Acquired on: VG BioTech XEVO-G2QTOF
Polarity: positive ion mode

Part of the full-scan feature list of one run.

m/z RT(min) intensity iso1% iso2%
97.968 0.36 2.7e1 - -
206.886 0.81 8.8e2 - -
122.924 0.82 1.6e3 - -
208.883 0.83 2.2e2 - -
383.082 0.97 1.2e2 - -
162.022 1.02 1.6e2 - -
308.088 1.12 1.3e2 - -
68.997 1.27 4.1e1 - -
111.008 1.28 3.6e1 - -
144.010 1.36 1.0e2 - -
116.017 1.36 8.2e1 - -
76.022 1.36 1.0e2 - -
308.091 1.37 4.6e2 - -
179.047 1.38 5.9e2 - -
162.020 1.39 3.0e2 - -
130.049 1.39 1.2e2 - -
130.052 1.40 8.1e1 - -
84.047 1.40 7.0e1 - -
142.028 1.40 5.7e1 - -
76.019 1.41 1.2e2 - -
179.051 1.41 4.6e2 - -
84.043 1.41 8.7e1 - -
87.104 1.81 3.9e1 - -
86.096 1.85 3.0e2 - -
132.103 1.87 1.2e2 - -
538.124 2.08 1.2e2 - -
89.042 2.19 3.4e1 - -
145.030 2.20 5.4e1 - -
89.105 2.21 1.1e2 - -
251.138 2.21 6.0e2 - -
89.108 2.21 1.7e2 - -
145.032 2.21 9.2e1 - -
163.039 2.22 8.4e2 - -
145.028 2.22 2.8e2 - -
234.113 2.22 1.0e2 - -
252.140 2.23 9.4e1 - -
72.080 2.23 1.2e2 - -
251.138 2.24 3.9e2 - -
145.024 2.24 8.2e1 - -
120.080 2.29 1.2e3 - -
166.085 2.29 1.9e2 - -
166.095 2.29 5.9e1 - -
89.108 2.44 1.5e2 - -
135.044 2.44 2.3e2 - -
234.109 2.44 1.9e2 - -
72.080 2.44 1.4e2 - -
145.026 2.44 1.6e2 - -
163.037 2.45 9.3e2 - -
145.030 2.45 1.8e2 - -
117.032 2.45 1.7e2 - -
252.143 2.45 9.9e1 - -
89.038 2.45 8.0e1 - -
117.036 2.46 1.4e2 - -
147.043 2.52 1.7e2 - -
160.039 2.55 1.1e2 - -
709.196 2.65 1.1e2 - -
163.037 2.66 5.9e2 - -
499.114 2.66 7.4e1 - -
164.045 2.66 8.4e1 - -
117.029 2.68 1.1e2 - -
177.054 2.69 4.5e2 - -
117.036 2.69 9.0e1 - -
145.029 2.70 2.2e2 - -
188.073 2.80 1.6e2 - -
118.069 2.80 4.2e1 - -
144.082 2.81 5.5e1 - -
146.059 2.82 1.9e2 - -
710.194 2.84 1.1e2 - -
691.197 2.85 1.0e2 - -
273.055 2.86 7.7e1 - -
709.210 2.87 1.1e2 - -
164.044 2.87 8.5e1 - -
447.116 2.87 3.8e2 - -
304.056 2.97 4.6e1 - -
627.137 2.98 6.1e1 - -
77.038 3.07 1.4e2 - -
108.055 3.08 7.3e1 - -
79.057 3.08 5.6e1 - -
163.038 3.09 5.5e3 14 -
145.028 3.09 2.4e3 - -
117.034 3.09 1.7e3 6 -
135.043 3.09 1.6e3 10 -
117.032 3.09 1.1e3 5 -
89.038 3.09 8.8e2 13 -
79.053 3.09 1.2e2 - -
107.050 3.10 1.8e2 - -
89.043 3.20 2.2e1 - -
163.037 3.23 2.4e2 - -
147.046 3.34 5.7e1 - -
163.038 3.40 2.1e3 - -
145.028 3.40 8.7e2 - -
135.044 3.40 6.0e2 8 -
164.039 3.40 2.3e2 - -
117.033 3.40 5.8e2 10 -
89.038 3.40 4.0e2 - -
86.096 3.53 9.3e2 - -
235.180 3.54 1.4e3 17 -
87.098 3.55 4.5e1 - -
935.218 3.63 6.9e1 - -
700.167 3.64 6.3e1 - -
852.285 3.64 1.2e2 - -
853.299 3.64 6.5e1 - -
858.207 3.64 2.7e1 - -
509.190 3.64 2.0e1 - -
852.263 3.64 8.9e1 - -
639.113 3.64 7.0e1 - -
803.211 3.65 1.7e2 71 -
932.249 3.65 1.5e3 42 -
179.042 3.65 5.4e1 - -
723.243 3.65 3.7e1 - -
803.196 3.66 1.9e2 - -
852.310 3.66 1.1e2 - -
179.050 3.66 7.7e1 - -
935.261 3.66 6.5e1 - -
706.232 3.67 6.8e1 - -
179.047 3.68 1.0e2 - -
857.228 3.68 4.4e1 - -
834.299 3.68 3.6e1 - -
836.273 3.68 2.0e1 - -
723.239 3.68 6.6e1 - -
932.243 3.69 1.5e3 40 23
834.274 3.69 1.5e2 - -
835.309 3.69 7.7e1 - -
914.222 3.70 6.2e1 - -
834.285 3.70 1.4e2 - -
935.221 3.70 8.6e1 - -
914.254 3.70 7.5e1 - -
918.285 3.73 2.0e2 - -
623.117 3.73 8.6e1 - -
837.300 3.73 5.8e1 - -
916.247 3.73 1.7e3 31 20
684.178 3.73 4.6e1 - -
818.290 3.76 2.4e2 - -
836.305 3.76 6.3e1 - -
787.191 3.76 1.6e2 - -
147.045 3.79 4.2e2 16 -
303.049 3.91 1.9e3 15 -
611.140 3.91 1.3e2 - -
612.163 3.92 1.0e2 - -
129.051 3.92 3.6e1 - -
466.099 3.93 5.0e1 - -
304.059 3.94 1.0e2 - -
449.096 4.01 4.0e1 - -
287.053 4.01 4.5e2 - -
451.117 4.10 1.7e2 - -
154.021 4.10 4.1e1 - -
287.055 4.11 1.3e4 17 3
135.042 4.11 4.5e1 - -
449.108 4.12 3.5e3 23 -
153.019 4.12 1.4e2 - -
289.072 4.12 1.4e2 - -
153.011 4.13 7.6e1 - -
450.114 4.14 7.9e2 - -
451.126 4.14 1.2e2 - -
287.024 4.15 8.9e1 - -
289.063 4.21 5.1e1 - -
494.215 4.27 3.0e1 - -
493.188 4.28 1.5e2 - -
612.158 4.28 6.5e1 - -
511.203 4.28 1.8e2 - -
530.215 4.28 8.1e1 - -
609.175 4.29 6.1e2 - -
611.172 4.29 1.2e2 - -
493.180 4.29 1.1e2 - -
529.200 4.29 9.9e1 - -
455.209 4.29 5.5e1 - -
494.198 4.29 4.3e1 - -
627.184 4.30 1.5e2 - -
530.197 4.30 9.0e1 - -
466.186 4.31 3.1e1 - -
648.221 4.43 3.6e2 - -
816.258 4.46 1.9e2 - -
271.058 4.49 6.2e2 - -
301.070 4.57 6.3e2 - -
463.113 4.58 1.7e2 - -
286.050 4.58 1.6e2 - -
464.132 4.59 6.2e1 - -
634.216 4.65 6.1e1 - -
494.182 4.66 2.4e1 - -
634.232 4.67 8.3e1 - -
632.206 4.67 3.1e2 20 -
122.027 4.67 6.0e1 - -
818.280 4.76 8.6e2 - -
649.213 4.80 4.7e2 - -
528.181 4.80 4.1e1 - -
527.176 4.82 5.8e1 - -
834.276 4.83 1.4e3 - -
836.276 4.83 2.0e2 - -
835.285 4.85 2.9e2 - -
491.164 5.03 1.1e2 - -
491.180 5.04 1.2e2 - -
607.147 5.05 5.0e2 - -
509.174 5.07 2.3e2 - -
608.156 5.07 1.3e2 - -
145.102 5.15 5.3e1 - -
511.202 5.15 4.7e1 - -
173.097 5.16 1.8e2 - -
155.084 5.16 1.7e2 - -
463.169 5.16 7.8e1 - -
482.184 5.16 5.7e1 - -
